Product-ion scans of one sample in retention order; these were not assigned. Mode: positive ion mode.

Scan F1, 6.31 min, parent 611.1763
104.100 104
221.018 208
221.089 104
280.083 999
296.059 208
355.081 104
356.059 208
611.174 208

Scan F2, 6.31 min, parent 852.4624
280.081 402
280.095 201
537.184 201
802.253 201
852.453 999

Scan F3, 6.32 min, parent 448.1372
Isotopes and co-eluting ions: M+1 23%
98.986 118
104.099 118
104.112 236
221.020 473
221.033 118
280.069 118
280.093 999

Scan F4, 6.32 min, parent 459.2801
70.062 500
104.107 999
130.094 500
189.163 999
219.013 500
279.035 999
281.098 500

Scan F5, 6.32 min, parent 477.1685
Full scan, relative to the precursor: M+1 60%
104.109 277
221.020 217
280.090 999

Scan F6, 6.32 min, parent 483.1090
86.090 92
104.107 184
198.968 92
221.016 184
236.994 367
237.007 92
249.017 92
280.083 367
280.107 92
296.069 184
315.007 92
355.137 92
483.104 999

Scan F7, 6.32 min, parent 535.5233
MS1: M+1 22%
104.107 999
221.018 999
483.107 999

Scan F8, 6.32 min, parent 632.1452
176.065 87
177.028 87
211.020 87
217.064 87
235.015 87
258.099 435
258.126 261
280.041 87
280.064 87
280.083 174
280.111 174
295.090 87
298.035 433
298.057 684
335.108 87
355.070 87
370.100 174
375.186 87
375.210 348
473.115 999
473.149 431
483.080 87
504.982 87
530.884 87
538.181 87
632.142 87

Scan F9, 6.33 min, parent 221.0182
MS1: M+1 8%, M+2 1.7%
40.961 999
70.069 500
132.041 500

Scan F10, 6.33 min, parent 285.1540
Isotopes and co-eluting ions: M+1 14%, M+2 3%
104.106 151
109.076 113
119.063 76
136.084 999
153.109 468
153.125 150
221.014 76
221.026 113
225.043 76

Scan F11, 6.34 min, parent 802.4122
70.061 43
86.091 43
127.090 43
195.108 43
203.074 43
203.088 43
316.162 43
316.185 43
384.180 43
632.329 85
642.009 43
647.325 43
665.332 43
697.017 565
697.359 999
697.678 251
734.725 43
735.075 85
735.392 85
802.416 128

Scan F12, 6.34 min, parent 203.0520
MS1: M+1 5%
46.065 333
57.042 333
59.001 666
70.065 999
71.061 666
86.986 333
98.060 333
100.015 666
100.029 999
116.011 333
116.063 333

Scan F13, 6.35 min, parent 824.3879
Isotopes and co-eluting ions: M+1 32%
203.050 999
280.088 999
809.073 999
809.097 999
821.479 999
821.789 999
821.810 999

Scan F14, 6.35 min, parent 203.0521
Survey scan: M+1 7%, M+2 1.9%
57.990 250
58.992 500
58.999 500
70.067 999
74.072 500
86.991 250
98.055 500
98.064 250
100.019 500
107.087 250
112.110 250
116.008 250
171.088 250

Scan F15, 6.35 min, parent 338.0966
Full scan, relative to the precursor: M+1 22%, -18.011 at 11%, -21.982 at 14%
72.078 50
81.064 50
84.039 50
86.095 199
97.100 50
100.074 50
104.104 50
121.100 50
135.118 50
146.982 999
155.022 50
155.033 100
221.013 100
221.024 150
280.090 100
338.101 50

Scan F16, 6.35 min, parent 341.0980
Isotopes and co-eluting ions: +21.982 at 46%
73.026 134
76.021 535
84.043 134
85.022 267
97.024 134
100.019 999
102.048 134
116.017 267
116.073 267
130.048 267
142.036 134
144.012 267
155.070 134
157.043 134
157.050 134
158.027 134
162.023 535
175.055 134
179.041 267
179.049 267
180.117 267
184.034 134
189.034 134
192.065 267
192.079 401
202.048 134
203.038 134
209.108 267
213.128 134
234.082 134

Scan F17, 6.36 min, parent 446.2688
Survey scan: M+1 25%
112.084 200
156.069 200
186.129 200
211.114 599
211.126 400
219.123 200
219.139 400
228.137 400
228.150 400
228.163 200
240.093 200
246.151 200
258.097 200
292.150 599
292.162 200
315.181 400
326.117 200
333.173 599
333.191 999
345.111 200
345.132 200
377.677 200
402.142 400
416.137 200
416.286 200
428.253 200
429.239 200

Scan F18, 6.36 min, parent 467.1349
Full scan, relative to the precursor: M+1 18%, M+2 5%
104.101 25
203.048 30
221.020 45
221.041 10
280.102 87
287.078 40
335.097 28
467.137 999

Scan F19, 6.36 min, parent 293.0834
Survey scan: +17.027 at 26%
101.049 500
112.069 500
120.003 500
203.038 500
205.982 999

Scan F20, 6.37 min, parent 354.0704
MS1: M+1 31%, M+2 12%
86.093 666
104.104 333
162.945 999
203.042 333
221.013 333
221.036 333

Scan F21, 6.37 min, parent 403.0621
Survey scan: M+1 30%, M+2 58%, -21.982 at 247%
110.069 71
131.061 71
168.003 71
182.023 71
187.974 143
189.983 143
189.991 71
201.982 71
204.002 71
207.995 71
233.973 285
233.996 71
235.989 999
236.008 355
243.105 71
247.982 143
247.996 357
248.992 71
249.976 71
250.013 998
251.005 71
251.990 71
264.082 71
265.014 71
342.058 71
357.051 71
359.080 143

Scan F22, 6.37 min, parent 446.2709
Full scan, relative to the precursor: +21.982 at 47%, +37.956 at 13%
173.121 145
201.120 145
211.108 290
211.122 290
219.133 726
228.133 290
228.152 145
240.089 145
243.088 145
246.151 290
270.156 145
281.121 145
292.155 145
298.164 145
315.156 145
315.169 145
316.175 145
333.191 999
340.189 145
340.220 145
341.232 145
358.196 145
411.244 145
416.157 435
428.276 435

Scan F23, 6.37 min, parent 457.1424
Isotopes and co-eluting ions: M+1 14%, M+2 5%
86.099 103
104.103 433
198.962 68
198.980 171
200.042 103
220.079 68
221.013 534
260.035 103
280.092 999
457.147 103

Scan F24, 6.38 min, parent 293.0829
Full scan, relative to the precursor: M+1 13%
203.040 500
205.980 999

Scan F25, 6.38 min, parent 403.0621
70.063 91
156.074 182
160.957 91
168.001 182
187.967 91
189.989 274
201.986 91
204.008 274
232.004 91
233.977 571
236.000 532
247.978 274
247.994 365
250.007 999
250.025 693
251.006 274
265.024 182
278.029 91
313.064 182
330.021 91
330.047 91
342.066 91
357.032 91
357.054 91
357.075 91
359.061 91
359.106 91
403.067 652

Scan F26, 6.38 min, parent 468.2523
104.103 114
105.107 114
204.050 114
208.097 114
235.085 114
250.114 114
250.136 227
280.071 114
281.086 114
281.109 227
288.088 114
292.095 114
325.148 227
335.092 114
336.091 227
337.169 114
348.161 114
355.155 114
355.171 227
375.134 114
403.061 114
409.067 341
409.090 114
438.232 227
438.256 114
450.206 114
450.245 227
451.203 114
468.255 999

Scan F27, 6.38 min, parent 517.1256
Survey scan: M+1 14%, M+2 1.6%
104.104 133
221.024 116
280.092 999

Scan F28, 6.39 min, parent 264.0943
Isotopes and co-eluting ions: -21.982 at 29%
61.008 666
61.016 666
70.067 333
72.049 666
74.057 333
80.049 666
86.095 333
89.048 666
98.054 666
100.076 666
102.053 333
104.100 333
108.074 666
110.055 333
116.061 333
132.073 333
133.032 999
144.068 333
146.061 333
167.976 333
172.069 333
174.053 333
184.076 666
202.104 333
205.017 333
205.031 333
246.076 666

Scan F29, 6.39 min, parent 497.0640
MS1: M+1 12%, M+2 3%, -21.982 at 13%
167.980 178
198.980 182
260.026 999
436.017 72
497.059 135

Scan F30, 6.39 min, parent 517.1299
104.109 192
221.018 248
280.090 999

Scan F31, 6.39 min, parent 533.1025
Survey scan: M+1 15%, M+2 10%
104.106 381
221.016 181
236.985 102
276.004 51
280.090 803
296.061 999

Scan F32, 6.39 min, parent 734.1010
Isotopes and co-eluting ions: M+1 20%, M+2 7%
260.022 51
436.035 24
497.065 314
673.031 19
673.068 31
734.108 999

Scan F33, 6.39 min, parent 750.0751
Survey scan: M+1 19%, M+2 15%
260.024 44
260.040 22
275.994 63
497.021 32
497.049 199
513.038 280
566.883 22
688.990 33
689.042 44
734.062 22
734.116 22
750.067 999

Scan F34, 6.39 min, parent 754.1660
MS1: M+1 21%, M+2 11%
104.104 69
221.007 46
221.028 69
280.100 727
497.049 46
497.075 69
513.022 46
517.142 233
517.213 46
750.074 115
754.159 999

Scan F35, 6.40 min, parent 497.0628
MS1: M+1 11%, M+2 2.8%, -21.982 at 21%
167.981 70
198.972 179
260.026 999
436.008 46

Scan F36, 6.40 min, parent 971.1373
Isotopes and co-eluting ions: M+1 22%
497.081 8
734.078 42
756.164 6
968.090 6
968.125 6
971.140 999

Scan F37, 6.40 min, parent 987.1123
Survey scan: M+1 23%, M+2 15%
513.006 6
513.047 6
734.119 31
750.098 29
971.148 8
983.964 6
984.026 8
987.118 999

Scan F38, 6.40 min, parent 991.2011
104.104 9
238.036 18
280.088 27
280.111 9
497.068 9
517.110 27
517.152 18
734.062 18
734.108 27
736.082 9
750.074 9
750.121 9
754.156 54
754.194 36
754.210 9
776.093 9
883.472 9
884.069 9
930.052 9
930.103 9
987.048 9
987.096 45
987.132 36
988.019 9
988.059 9
988.130 18
988.156 9
988.183 9
991.211 999

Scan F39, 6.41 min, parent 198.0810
44.048 871
57.037 220
81.033 999
85.025 110
101.023 110
109.024 220
153.066 330

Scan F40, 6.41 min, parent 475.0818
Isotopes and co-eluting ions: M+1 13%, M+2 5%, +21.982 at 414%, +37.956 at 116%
167.976 67
198.976 194
242.015 40
260.026 999

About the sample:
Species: Homo sapiens
Mass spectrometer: ABI Sciex 6600 TripleTOF
Sample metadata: material: Cultured cells; genotype: circLARP2 knockout; strain: PLC/PRF/5 (PLC) hepatocellular carcinoma cell line; chromatography: HILIC; ACQUITY UPLC BEH Amide (100 x 2.1mm,1.7um)
Dataset: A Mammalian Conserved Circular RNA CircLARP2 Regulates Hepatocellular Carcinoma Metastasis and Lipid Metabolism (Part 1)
